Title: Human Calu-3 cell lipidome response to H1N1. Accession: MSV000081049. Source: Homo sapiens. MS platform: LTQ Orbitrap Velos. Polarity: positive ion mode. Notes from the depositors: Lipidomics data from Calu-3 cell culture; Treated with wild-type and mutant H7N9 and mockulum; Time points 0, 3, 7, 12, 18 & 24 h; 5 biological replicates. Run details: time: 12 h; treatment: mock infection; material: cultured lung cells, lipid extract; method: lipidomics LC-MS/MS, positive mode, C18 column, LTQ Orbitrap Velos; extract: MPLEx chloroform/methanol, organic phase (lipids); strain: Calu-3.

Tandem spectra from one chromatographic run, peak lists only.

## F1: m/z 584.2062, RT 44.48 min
237.0792 999
238.0798 315
239.0755 550

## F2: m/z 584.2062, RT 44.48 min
237.0272 150
238.0606 54
239.0299 101
373.1109 46
535.1246 999

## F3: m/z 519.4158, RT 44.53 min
279.1665 148
309.1689 198
359.4305 109
417.2395 156
432.1986 194
461.4066 252
463.4107 168
473.3161 235
500.8114 119
501.5973 999

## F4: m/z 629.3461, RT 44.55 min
215.1550 678
269.1950 686
298.2136 999
306.2402 749
340.4121 697
341.2697 889
345.3070 749
346.3430 816
371.4537 838
536.5156 762

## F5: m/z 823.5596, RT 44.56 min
386.3369 660
459.4660 844
485.3848 999
604.5784 737
605.4006 942
638.5435 435
764.6653 691
767.5922 439
804.8972 407
806.5432 629

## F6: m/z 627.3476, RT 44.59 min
171.1663 161
203.2193 252
239.2927 442
297.2453 196
313.3667 546
315.3099 275
339.3657 848
345.3216 245
371.3187 999
571.5699 179

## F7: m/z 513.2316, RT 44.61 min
345.0439 107
401.1061 567
457.1684 999

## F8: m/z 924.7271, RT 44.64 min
371.2590 187
488.2607 342
577.5788 204
613.2662 132
663.4543 160
664.5107 999
665.5531 248
669.3289 102
706.5006 768
906.6514 209

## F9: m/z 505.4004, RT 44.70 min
237.0945 171
295.2065 147
393.2963 168
423.3444 321
459.4835 164
469.3949 313
487.5737 708
488.4812 341
496.4408 229
505.4069 999

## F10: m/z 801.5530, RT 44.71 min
183.9912 952
219.0946 999
313.1475 196
409.3247 370
489.3598 224
537.5636 191
633.4131 300
661.0221 388
742.5536 247
783.7438 733

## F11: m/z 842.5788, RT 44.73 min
657.6426 999
659.4885 840
700.4761 461
702.6871 682
740.6575 386
744.6470 530
783.6102 830
806.4929 319
821.0433 878
824.8682 933

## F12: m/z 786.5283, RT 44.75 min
183.9802 753
601.6008 999
645.6821 62
688.4617 165
730.7111 53
768.5408 188
786.5283 450

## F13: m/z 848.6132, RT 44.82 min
486.3210 247
488.4724 299
590.5591 278
629.4531 270
630.4631 656
663.3594 504
665.7244 354
750.5955 999
789.1838 332
830.7643 570

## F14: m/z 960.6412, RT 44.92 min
561.5730 139
617.8257 299
674.2749 131
700.5992 329
897.6001 999
907.8539 133
926.6962 140
941.7142 187
942.6478 164
943.5812 338

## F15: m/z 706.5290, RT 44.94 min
184.0731 999
185.0767 244
186.0774 110

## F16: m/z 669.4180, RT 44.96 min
283.1255 52
369.3096 77
557.4967 87
613.4745 999
614.4686 272
652.4422 45

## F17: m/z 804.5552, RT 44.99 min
183.9566 999
745.7617 49
786.6323 167

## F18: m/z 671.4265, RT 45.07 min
184.0493 138
488.4611 110
573.5195 64
611.3796 89
612.4739 999
613.5013 151
615.3630 233
630.8786 54
653.4904 426
654.4249 143

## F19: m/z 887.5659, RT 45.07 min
184.0731 609
283.0185 999
284.0213 331
285.0213 159
343.2677 63
391.9599 63
605.5411 118
627.5346 237
806.9924 58
828.5372 106

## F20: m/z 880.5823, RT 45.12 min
287.0601 985
293.6791 195
556.6047 999
619.8339 170
620.7467 262
718.4574 290
802.7424 156
811.6017 169
821.7974 212
862.5715 405

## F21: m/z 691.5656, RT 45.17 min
184.0730 999
185.0767 278
186.0774 119

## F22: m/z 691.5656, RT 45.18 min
183.9956 999
184.9794 355
185.9962 158
673.5823 173

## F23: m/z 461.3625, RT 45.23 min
83.0271 74
99.1260 315
141.0733 657
149.0224 58
155.1535 400
289.1507 999
303.1266 782
307.1666 400
321.2751 299

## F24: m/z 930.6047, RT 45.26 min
286.9836 328
469.3185 517
470.2934 400
483.4098 357
484.3762 524
609.6670 57
845.7289 57
872.5327 999
912.6694 150
913.6628 147

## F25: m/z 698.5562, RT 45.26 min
184.0726 326
191.1424 124
250.2520 107
262.2527 999
264.2691 123
280.2639 142
431.0860 333
443.1743 133
449.0983 130
499.2389 788

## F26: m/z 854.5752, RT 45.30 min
184.1234 102
221.9899 439
338.3023 99
487.1726 105
583.2192 89
586.3636 133
655.6703 210
753.6523 999
836.9485 351
837.6902 145

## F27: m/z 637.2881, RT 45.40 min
369.2212 52
449.2380 213
450.1205 235
581.2706 999

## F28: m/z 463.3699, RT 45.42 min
141.1183 251
184.0923 188
290.1502 167
291.2120 325
295.1122 214
304.1657 179
305.1742 291
351.2017 444
445.3900 414
463.3687 999

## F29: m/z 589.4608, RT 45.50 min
135.1734 180
251.3123 624
265.3301 735
313.2343 999
325.3481 223
327.3303 196
497.5823 167
515.4937 308
570.5433 210
571.5627 614

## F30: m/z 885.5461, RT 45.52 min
282.9737 999
603.5443 503
625.5244 642
643.6564 83
